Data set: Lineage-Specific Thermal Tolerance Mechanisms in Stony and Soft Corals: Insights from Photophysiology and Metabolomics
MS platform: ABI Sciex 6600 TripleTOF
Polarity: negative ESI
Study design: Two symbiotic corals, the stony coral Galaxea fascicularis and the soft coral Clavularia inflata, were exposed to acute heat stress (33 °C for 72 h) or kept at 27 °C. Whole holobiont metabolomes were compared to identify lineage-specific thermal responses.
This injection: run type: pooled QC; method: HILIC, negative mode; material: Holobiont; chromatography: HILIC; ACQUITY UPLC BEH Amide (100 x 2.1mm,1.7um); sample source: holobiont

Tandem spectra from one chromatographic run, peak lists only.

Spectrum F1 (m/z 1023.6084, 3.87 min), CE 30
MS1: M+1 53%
       m/z  abundance
  541.1792          2
  643.2958         15
  769.3731         22
  787.4029          3
  795.3892          3
  795.4346          1
  813.4365          1
 1023.6207        100

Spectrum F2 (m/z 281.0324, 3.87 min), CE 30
       m/z  abundance
   43.0013         25
   61.9869        100
  118.9798         83
  182.0401         86

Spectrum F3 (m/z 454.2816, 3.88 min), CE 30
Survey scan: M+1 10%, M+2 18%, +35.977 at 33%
       m/z  abundance
  208.1210         32
  350.2574         14
  368.2725        100

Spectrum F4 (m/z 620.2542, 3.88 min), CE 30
       m/z  abundance
  256.0839         33
  295.9882         63
  374.9882         10
  504.2094         35
  576.2702         44
  576.2928        100
  620.2451         78

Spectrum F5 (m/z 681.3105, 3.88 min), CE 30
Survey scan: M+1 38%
       m/z  abundance
  136.9951          6
  565.2696         23
  599.3153         28
  599.3390         48
  621.2766        100
  628.3553         21
  681.3160          9

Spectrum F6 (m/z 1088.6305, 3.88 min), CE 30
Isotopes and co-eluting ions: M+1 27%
       m/z  abundance
   61.9873          6
 1027.6178         14
 1028.5919          9
 1028.6361         33
 1088.6307        100

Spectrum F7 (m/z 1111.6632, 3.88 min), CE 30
       m/z  abundance
 1051.6200         71
 1051.6499        100
 1051.7004          8

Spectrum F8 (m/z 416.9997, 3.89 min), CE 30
       m/z  abundance
   59.0142         60
   61.9884         15
  241.0095         10
  338.9757         52
  354.9557         59
  356.9255         35
  356.9869         65
  398.9974        100

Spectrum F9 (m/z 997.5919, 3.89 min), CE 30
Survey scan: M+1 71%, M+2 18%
       m/z  abundance
  106.9818          2
  136.9947          2
  541.1699          9
  599.3187         39
  769.3807         14
  787.3734          2
  997.6008        100

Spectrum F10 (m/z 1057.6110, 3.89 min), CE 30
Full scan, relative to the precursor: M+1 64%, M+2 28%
       m/z  abundance
  769.3886         10
  787.3936          5
  997.6014        100

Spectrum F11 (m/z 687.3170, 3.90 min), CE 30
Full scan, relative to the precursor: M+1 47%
       m/z  abundance
  397.1268          9
  415.1501         43
  599.3129        100

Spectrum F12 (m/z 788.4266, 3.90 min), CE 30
       m/z  abundance
  405.2815         15
  788.4362        100

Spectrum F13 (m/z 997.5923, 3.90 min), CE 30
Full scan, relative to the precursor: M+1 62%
       m/z  abundance
  769.3909          9
  997.5783        100

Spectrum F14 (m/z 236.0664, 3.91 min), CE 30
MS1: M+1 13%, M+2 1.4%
       m/z  abundance
   41.9989         19
   61.9881        100
  110.0211         10

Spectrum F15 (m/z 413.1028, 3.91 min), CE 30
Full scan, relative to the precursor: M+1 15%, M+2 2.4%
       m/z  abundance
   61.9888        100

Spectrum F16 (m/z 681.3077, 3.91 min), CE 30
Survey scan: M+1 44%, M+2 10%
       m/z  abundance
  355.0313         26
  415.0559          4
  565.2635         23
  597.3036         10
  599.2974         16
  599.3213         86
  599.3543         10
  599.3852          5
  621.2910        100
  681.3079         47

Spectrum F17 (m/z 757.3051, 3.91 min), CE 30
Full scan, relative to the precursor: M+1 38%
       m/z  abundance
  371.0057          5
  431.0164         19
  431.0324         37
  637.2642         20
  697.2910        100

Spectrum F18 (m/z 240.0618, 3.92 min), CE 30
       m/z  abundance
   41.9991        100
   59.0139         32
   61.9911         44
   96.9643         28

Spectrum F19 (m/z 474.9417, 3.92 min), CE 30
       m/z  abundance
  159.0160         24
  174.9869         13
  217.0109         26
  298.9837         39
  314.9831         40
  316.9984         74
  317.0114         45
  332.9781         35
  374.9936          6
  412.9086         26
  430.9535         20
  438.9432        100

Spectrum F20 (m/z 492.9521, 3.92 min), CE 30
       m/z  abundance
   59.0158         21
  390.9038          9
  390.9260         27
  414.8842         19
  432.9307        100

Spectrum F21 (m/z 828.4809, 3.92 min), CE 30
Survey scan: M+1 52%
       m/z  abundance
  798.4852         13
  828.4861        100

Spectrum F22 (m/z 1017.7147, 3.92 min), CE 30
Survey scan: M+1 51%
       m/z  abundance
  106.9778          1
  828.4952          8
 1017.7054        100

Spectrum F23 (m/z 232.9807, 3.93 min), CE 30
       m/z  abundance
   61.9895        100

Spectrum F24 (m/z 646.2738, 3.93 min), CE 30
       m/z  abundance
  586.2444        100
  597.3648         43

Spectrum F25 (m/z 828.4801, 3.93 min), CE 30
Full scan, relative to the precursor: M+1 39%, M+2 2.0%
       m/z  abundance
  754.5598          3
  798.4703          1
  828.4888        100

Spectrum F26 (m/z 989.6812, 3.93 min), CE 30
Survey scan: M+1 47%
       m/z  abundance
  828.4710          4
  989.6839        100

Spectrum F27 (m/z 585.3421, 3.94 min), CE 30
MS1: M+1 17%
       m/z  abundance
  152.9979          3
  241.0107          6
  525.1727          6
  540.9835          6
  541.0112         10
  583.4686          8
  585.3395        100

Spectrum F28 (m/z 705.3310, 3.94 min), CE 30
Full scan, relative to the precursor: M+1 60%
       m/z  abundance
   71.0140          3
  171.0673         12
  289.1789         28
  307.1927         58
  397.1211          4
  415.1487        100
  585.3174         18

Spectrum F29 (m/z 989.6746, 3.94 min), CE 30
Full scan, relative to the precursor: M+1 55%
       m/z  abundance
  971.6792          6
  989.6892        100

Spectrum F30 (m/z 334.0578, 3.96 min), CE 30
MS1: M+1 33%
       m/z  abundance
   59.0128         24
   59.0177          4
   79.9533         12
  150.0284         23
  165.0520         24
  174.9928          6
  175.9963         12
  177.0394         17
  203.0425          4
  209.0397         40
  245.0137         10
  248.9758          5
  260.0220        100
  261.0110         53
  271.9751         10
  273.9156         10
  273.9608         15
  274.0387         21
  315.9825         11

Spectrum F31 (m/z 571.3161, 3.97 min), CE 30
       m/z  abundance
  152.9941         43
  241.0072         41
  241.0195         31
  255.2342         98
  315.0472         90
  391.2308        100

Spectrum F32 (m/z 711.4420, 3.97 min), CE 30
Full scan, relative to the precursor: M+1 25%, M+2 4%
       m/z  abundance
  427.2761          1
  711.4430        100

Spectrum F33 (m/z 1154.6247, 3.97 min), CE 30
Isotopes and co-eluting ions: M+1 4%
       m/z  abundance
  711.4653          4
 1154.6080        100

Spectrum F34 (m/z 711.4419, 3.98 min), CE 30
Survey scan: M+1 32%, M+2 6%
       m/z  abundance
  427.2627          1
  709.1887          1
  711.4453        100

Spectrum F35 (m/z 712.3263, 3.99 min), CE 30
       m/z  abundance
  107.0234          1
  668.3050          4
  710.0880          2
  712.3313        100

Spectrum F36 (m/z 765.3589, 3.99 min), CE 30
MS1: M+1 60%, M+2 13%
       m/z  abundance
  151.0137          3
  171.0662          7
  307.1872         48
  397.1310         19
  397.1466          9
  397.1807          3
  415.1468        100
  705.3278         69
  705.3842          5

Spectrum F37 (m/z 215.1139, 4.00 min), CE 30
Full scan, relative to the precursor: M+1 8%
       m/z  abundance
   41.0145          8
   41.9993        100
   59.0141          5
  107.0232         54
  112.0881         63
  116.9483         14

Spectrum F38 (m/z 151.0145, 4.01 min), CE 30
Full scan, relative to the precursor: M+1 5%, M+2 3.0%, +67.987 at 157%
       m/z  abundance
   52.0189        100
  108.0223         72

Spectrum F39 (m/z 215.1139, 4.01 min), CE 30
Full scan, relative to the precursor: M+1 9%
       m/z  abundance
   41.9998        100
   59.0152          7

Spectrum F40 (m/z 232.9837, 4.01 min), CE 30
       m/z  abundance
  154.9523        100
